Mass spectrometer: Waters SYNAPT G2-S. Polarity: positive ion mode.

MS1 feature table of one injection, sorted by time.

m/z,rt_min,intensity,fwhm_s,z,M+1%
588.505,13.88,6.0e2,21,-,-
965.787,13.88,5.8e2,76,-,-
275.183,13.88,5.6e2,69,-,-
860.587,13.88,5.5e2,63,-,-
528.398,13.88,5.4e2,13,-,-
891.498,13.88,5.4e2,25,-,-
955.737,13.88,5.2e2,38,-,-
280.282,13.88,5.0e2,36,-,-
600.507,13.92,5.3e3,99,-,-
341.321,13.92,2.4e3,111,-,-
282.298,13.92,2.3e3,61,-,-
899.509,13.92,1.4e3,17,-,-
808.497,13.92,1.1e3,61,-,-
905.494,13.92,9.5e2,38,-,-
570.461,13.92,8.8e2,57,-,-
526.437,13.92,8.6e2,40,-,-
884.511,13.92,8.1e2,21,-,-
618.518,13.92,7.9e2,44,-,-
859.509,13.92,7.8e2,70,1,48
762.498,13.92,7.2e2,34,1,69
947.502,13.92,7.1e2,23,-,-
740.633,13.92,6.8e2,51,-,-
881.502,13.92,6.6e2,23,-,-
579.532,13.92,6.0e2,74,-,-
923.759,13.92,5.1e2,17,-,-
625.518,13.95,1.3e4,107,-,-
925.497,13.95,1.7e3,21,-,-
393.312,13.95,8.3e2,33,-,-
901.690,13.95,7.8e2,78,-,-
551.508,13.95,7.6e2,38,-,-
840.626,13.95,6.9e2,51,1,82
421.362,13.95,5.3e2,15,-,-
885.528,13.98,7.1e3,103,-,-
270.298,13.98,3.2e3,13,-,-
927.703,13.98,2.2e3,71,-,-
573.490,13.98,2.2e3,69,1,53
782.486,13.98,1.6e3,38,-,-
536.510,13.98,7.4e2,44,-,-
385.359,13.98,6.0e2,47,-,-
620.776,13.98,6.0e2,27,-,-
657.510,13.98,5.6e2,55,-,-
531.407,13.98,5.5e2,49,-,-
788.527,13.98,5.0e2,25,-,-
1035.364,13.98,5.0e2,21,-,-
933.514,13.98,5.0e2,36,-,-
907.510,14.02,2.0e3,63,1,44
926.517,14.02,1.9e3,57,-,-
771.600,14.02,1.8e3,73,-,-
882.498,14.02,8.3e2,49,-,-
845.599,14.02,8.1e2,43,-,-
591.498,14.02,8.1e2,69,-,-
698.550,14.02,7.6e2,55,-,-
583.325,14.02,5.9e2,38,-,-
607.355,14.05,6.4e3,13,1,37
383.345,14.05,4.2e3,101,-,-
629.335,14.05,3.0e3,13,-,-
240.252,14.05,2.0e3,76,-,-
887.547,14.05,1.6e3,7,-,-
947.475,14.05,1.2e3,17,1,74
527.398,14.05,8.8e2,13,-,-
369.366,14.05,8.3e2,65,-,-
659.517,14.05,8.2e2,44,-,-
931.504,14.05,8.0e2,49,-,-
368.441,14.05,7.0e2,29,-,-
653.549,14.05,6.2e2,25,-,-
814.538,14.05,6.1e2,25,-,-
655.492,14.05,5.5e2,46,-,-
654.492,14.05,5.3e2,17,-,-
836.528,14.11,1.9e3,63,-,-
879.480,14.11,1.4e3,34,-,-
162.085,14.11,8.5e2,13,-,-
955.721,14.11,5.9e2,21,-,-
643.494,14.11,5.6e2,23,-,-
673.504,14.11,5.1e2,29,-,-
575.505,14.14,5.6e3,114,1,40
766.645,14.14,4.2e3,78,1,57
577.521,14.14,4.0e3,93,1,47
467.382,14.14,2.2e3,93,1,42
947.486,14.14,1.5e3,19,1,58
479.382,14.14,1.3e3,9,-,-
929.727,14.14,1.2e3,19,1,78
656.508,14.14,9.6e2,29,-,-
784.492,14.14,8.0e2,38,-,-
797.610,14.14,7.1e2,23,-,-
752.579,14.14,7.1e2,36,-,-
283.301,14.14,6.6e2,61,-,-
939.665,14.14,5.6e2,21,-,-
171.170,14.14,5.5e2,124,-,-
684.568,14.14,5.1e2,53,-,-
793.489,14.14,4.9e2,27,-,-
597.489,14.17,7.2e3,44,1,46
626.521,14.17,5.9e3,87,-,-
909.525,14.17,5.0e3,44,1,60
623.503,14.17,4.3e3,59,1,52
603.533,14.17,2.9e3,89,1,41
493.396,14.17,2.0e3,89,-,-
887.540,14.17,1.8e3,25,1,53
339.306,14.17,1.6e3,61,-,-
834.508,14.17,1.4e3,17,1,57
881.494,14.17,1.4e3,32,-,-
819.581,14.17,1.2e3,29,1,46
649.514,14.17,1.2e3,47,1,45
615.490,14.17,1.1e3,35,1,46
810.513,14.17,1.1e3,29,-,-
647.501,14.17,8.2e2,23,-,-
1191.654,14.17,8.1e2,21,1,59
808.504,14.17,7.8e2,17,-,-
928.724,14.17,7.4e2,13,-,-
342.324,14.17,7.0e2,57,-,-
605.479,14.17,6.3e2,38,-,-
932.511,14.17,5.1e2,31,-,-
899.670,14.17,5.1e2,57,-,-
627.534,14.21,3.1e4,71,1,41
441.309,14.21,1.8e3,59,1,31
313.291,14.21,1.6e3,78,-,-
505.395,14.21,9.6e2,38,-,-
963.769,14.21,8.9e2,67,-,-
923.487,14.21,8.7e2,31,1,73
367.350,14.21,8.3e2,65,-,-
880.485,14.21,8.1e2,46,-,-
804.470,14.21,8.0e2,36,1,65
788.511,14.21,7.7e2,17,-,-
945.691,14.21,7.3e2,29,-,-
785.503,14.21,7.1e2,43,-,-
743.498,14.21,6.4e2,61,-,-
308.312,14.21,5.7e2,27,-,-
788.570,14.21,5.6e2,40,-,-
884.524,14.21,5.6e2,17,-,-
887.708,14.21,5.0e2,42,-,-
738.546,14.21,4.9e2,15,-,-
925.514,14.24,3.9e3,51,-,-
883.508,14.24,1.5e3,87,-,-
928.702,14.24,1.4e3,33,-,-
911.708,14.24,1.3e3,46,-,-
858.506,14.24,1.2e3,49,-,-
642.492,14.24,1.2e3,33,-,-
384.348,14.24,1.1e3,31,-,-
419.327,14.24,1.1e3,59,-,-
844.597,14.24,1.1e3,29,-,-
949.493,14.24,9.6e2,15,-,-
589.483,14.24,7.9e2,25,-,-
656.523,14.24,7.3e2,11,-,-
923.476,14.24,7.2e2,34,-,-
953.708,14.24,7.1e2,42,1,56
631.491,14.24,6.7e2,67,-,-
549.492,14.24,6.0e2,91,-,-
793.660,14.24,5.4e2,51,-,-
897.472,14.24,5.3e2,38,-,-
682.519,14.24,5.3e2,38,-,-
682.557,14.27,1.5e3,35,1,54
926.533,14.27,1.2e3,17,1,85
768.655,14.27,8.6e2,44,-,-
494.401,14.27,7.7e2,27,-,-
547.476,14.27,6.8e2,67,-,-
927.508,14.27,6.7e2,11,-,-
507.410,14.27,5.8e2,93,-,-
111.112,14.27,5.2e2,154,-,-
933.524,14.27,5.2e2,11,-,-
629.476,14.27,5.2e2,19,-,-
520.515,14.33,2.0e3,53,-,-
641.515,14.33,1.4e3,27,-,-
772.602,14.33,1.4e3,17,-,-
857.497,14.33,1.2e3,36,-,-
787.572,14.33,8.7e2,15,-,-
480.286,14.33,7.7e2,27,-,-
683.519,14.33,6.3e2,44,-,-
792.662,14.33,5.7e2,19,-,-
760.568,14.33,5.6e2,17,-,-
124.985,14.33,5.3e2,107,-,-
881.501,14.36,8.6e2,10,-,-
819.569,14.36,8.6e2,19,-,-
944.684,14.36,6.5e2,93,-,-
925.669,14.36,6.3e2,23,-,-
710.514,14.36,5.9e2,25,-,-
1009.684,14.36,5.8e2,42,-,-
835.567,14.40,7.0e2,31,-,-
845.602,14.40,6.9e2,13,-,-
796.599,14.40,5.3e2,9,-,-
883.690,14.40,5.2e2,17,-,-
688.151,14.43,5.1e3,32,1,23
929.716,14.43,1.7e3,59,-,-
710.132,14.43,1.2e3,44,-,-
594.765,14.43,1.1e3,8,-,-
523.478,14.43,8.1e2,27,-,-
847.571,14.43,6.1e2,35,-,-
348.086,14.43,4.9e2,21,-,-
1034.354,14.50,1.4e4,12,1,43
517.702,14.50,8.1e3,9,2,48
98.996,14.50,2.3e3,9,-,-
768.112,14.55,7.4e4,10,1,24
428.049,14.55,1.1e4,12,-,-
384.579,14.55,8.7e3,10,-,-
261.146,14.55,3.9e3,10,-,-
159.080,14.55,3.8e3,10,-,-
1020.340,14.55,3.3e3,14,-,-
308.109,14.55,2.3e3,10,-,-
510.694,14.55,2.1e3,11,-,-
136.083,14.59,1.9e3,8,-,-
380.133,14.62,6.7e3,8,-,-
